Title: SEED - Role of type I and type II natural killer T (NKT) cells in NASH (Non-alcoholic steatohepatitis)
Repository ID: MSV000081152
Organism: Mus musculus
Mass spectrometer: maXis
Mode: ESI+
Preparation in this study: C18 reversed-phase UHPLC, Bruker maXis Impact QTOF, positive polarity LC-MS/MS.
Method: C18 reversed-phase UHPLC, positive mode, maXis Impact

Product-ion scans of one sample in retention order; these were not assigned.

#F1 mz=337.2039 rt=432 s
mz,intensity
123.046,4
319.194,31
337.205,100

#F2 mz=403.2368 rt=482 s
mz,intensity
173.082,9
174.090,30
175.096,10
186.092,10
187.097,19
188.105,82
189.110,16
202.121,29
203.120,10
213.113,25
214.123,10
228.137,78
229.140,11
333.162,12
345.159,23
347.176,14
359.177,17
373.191,100
374.192,17
387.207,26
388.216,26
403.240,64

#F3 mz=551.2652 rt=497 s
mz,intensity
117.090,7
523.264,19
524.271,10
549.255,18
551.266,100

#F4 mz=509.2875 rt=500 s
mz,intensity
367.190,10
373.210,9
465.334,9
509.289,100

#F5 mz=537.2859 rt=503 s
mz,intensity
133.092,6
282.280,6
437.263,5
463.252,4
508.249,5
509.227,4
509.296,31
510.293,10
522.261,7
537.287,100

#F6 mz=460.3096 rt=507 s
mz,intensity
111.080,2
116.013,3
120.993,4
122.026,3
130.048,12
137.093,3
149.095,3
162.021,100
163.023,4
164.016,2
165.091,26
166.093,2
177.089,4
205.120,6
441.340,3
457.264,6
457.348,53
458.352,18

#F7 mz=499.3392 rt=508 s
mz,intensity
133.086,2
232.135,1
257.137,1
372.216,12
373.219,2
481.336,2
484.309,2
497.356,3
499.339,100

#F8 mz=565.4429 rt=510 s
mz,intensity
293.208,16
294.215,2
295.224,7
296.222,2
563.379,1
563.419,1
565.444,100

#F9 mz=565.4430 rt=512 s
mz,intensity
293.211,19
294.214,7
295.222,11
296.228,5
562.491,6
563.383,8
563.431,13
565.443,100

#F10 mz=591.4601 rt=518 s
mz,intensity
293.207,14
294.212,3
321.239,13
322.245,3
323.249,1
325.215,1
533.258,1
589.429,2
591.458,100

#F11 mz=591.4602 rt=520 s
mz,intensity
293.208,12
321.237,14
322.245,3
461.231,4
533.256,34
534.254,10
535.264,4
564.244,2
565.286,3
589.440,4
591.460,100

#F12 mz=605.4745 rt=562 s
mz,intensity
307.225,17
308.226,5
321.239,8
322.238,2
603.401,2
603.442,2
605.475,100
